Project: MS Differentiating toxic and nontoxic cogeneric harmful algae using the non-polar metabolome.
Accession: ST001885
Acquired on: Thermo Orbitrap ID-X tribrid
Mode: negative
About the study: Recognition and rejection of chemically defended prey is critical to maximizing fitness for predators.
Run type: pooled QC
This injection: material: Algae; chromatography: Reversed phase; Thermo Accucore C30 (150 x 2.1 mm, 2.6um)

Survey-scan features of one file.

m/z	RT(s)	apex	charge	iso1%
457.170	52	2.2e5	-	-
563.226	52	2.2e5	-	-
213.113	52	2.1e5	-	-
453.214	52	2.1e5	-	-
480.210	52	2.0e5	-	-
549.249	52	1.9e5	-	-
281.103	52	1.9e5	-	-
461.203	52	1.9e5	-	-
757.344	52	1.8e5	-	-
495.238	52	1.8e5	-	-
427.159	52	1.8e5	-	-
579.221	52	1.8e5	-	-
359.134	52	1.8e5	-	-
187.098	52	1.8e5	-	-
199.098	52	1.7e5	-	-
241.758	52	1.6e5	-	-
371.135	52	1.6e5	-	-
531.203	52	1.6e5	-	-
389.137	52	5.8e5	-	-
401.182	52	5.6e5	-	-
451.211	52	5.0e5	-	-
403.153	52	4.6e5	-	-
521.217	52	4.3e5	-	-
491.206	52	4.2e5	-	-
353.160	52	4.2e5	-	-
507.238	52	4.1e5	-	-
489.191	52	3.3e5	-	-
375.166	52	3.2e5	-	-
469.170	52	3.1e5	-	-
741.349	52	2.7e5	-	-
565.242	52	2.7e5	-	-
477.227	52	2.6e5	-	-
431.185	52	2.5e5	-	-
203.799	52	2.2e5	-	-
561.247	52	2.2e5	-	-
549.212	52	2.2e5	-	-
489.227	52	2.2e5	-	-
409.200	52	1.9e5	-	-
531.282	52	1.9e5	-	-
555.206	52	1.8e5	-	-
465.209	52	1.6e5	-	-
155.865	53	7.6e5	-	-
415.198	53	5.2e5	-	-
397.187	53	4.7e5	-	-
373.150	53	4.3e5	-	-
377.174	53	3.7e5	-	-
517.267	53	3.1e5	-	-
465.227	53	3.1e5	-	-
467.154	53	3.1e5	-	-
501.196	53	3.0e5	-	-
173.435	53	3.0e5	-	-
461.240	53	2.9e5	-	-
443.193	53	2.7e5	-	-
269.140	53	2.6e5	-	-
503.206	53	2.6e5	-	-
441.177	53	2.4e5	-	-
351.158	53	2.4e5	-	-
317.160	53	2.3e5	-	-
201.113	53	2.3e5	-	-
389.174	53	2.3e5	-	-
311.114	53	2.2e5	-	-
303.109	53	2.2e5	-	-
431.171	53	2.1e5	-	-
529.230	53	2.0e5	-	-
381.155	53	1.8e5	-	-
403.161	53	1.7e5	-	-
629.317	53	1.5e5	-	-
443.229	53	4.9e5	-	-
429.213	53	4.4e5	-	-
345.155	53	4.3e5	-	-
455.229	53	3.6e5	-	-
433.200	53	3.6e5	-	-
417.177	53	3.4e5	-	-
243.124	53	3.4e5	-	-
391.189	53	3.1e5	-	-
725.354	53	2.9e5	1	55
271.156	53	2.8e5	-	-
545.262	53	2.6e5	-	-
337.166	53	2.6e5	-	-
425.218	53	2.6e5	-	-
509.217	53	2.4e5	-	-
499.219	53	2.3e5	-	-
521.253	53	2.2e5	-	-
447.216	53	2.2e5	-	-
466.194	53	2.1e5	-	-
409.187	53	2.1e5	-	-
293.140	53	1.9e5	-	-
361.187	53	1.8e5	-	-
225.113	53	1.7e5	-	-
403.197	54	6.4e5	-	-
413.182	54	4.2e5	-	-
315.181	54	4.1e5	-	-
437.195	54	3.6e5	-	-
355.176	54	3.5e5	-	-
431.148	54	3.4e5	-	-
411.203	54	3.4e5	-	-
339.145	54	3.3e5	-	-
429.177	54	2.9e5	-	-
589.286	54	2.7e5	-	-
491.243	54	2.5e5	-	-
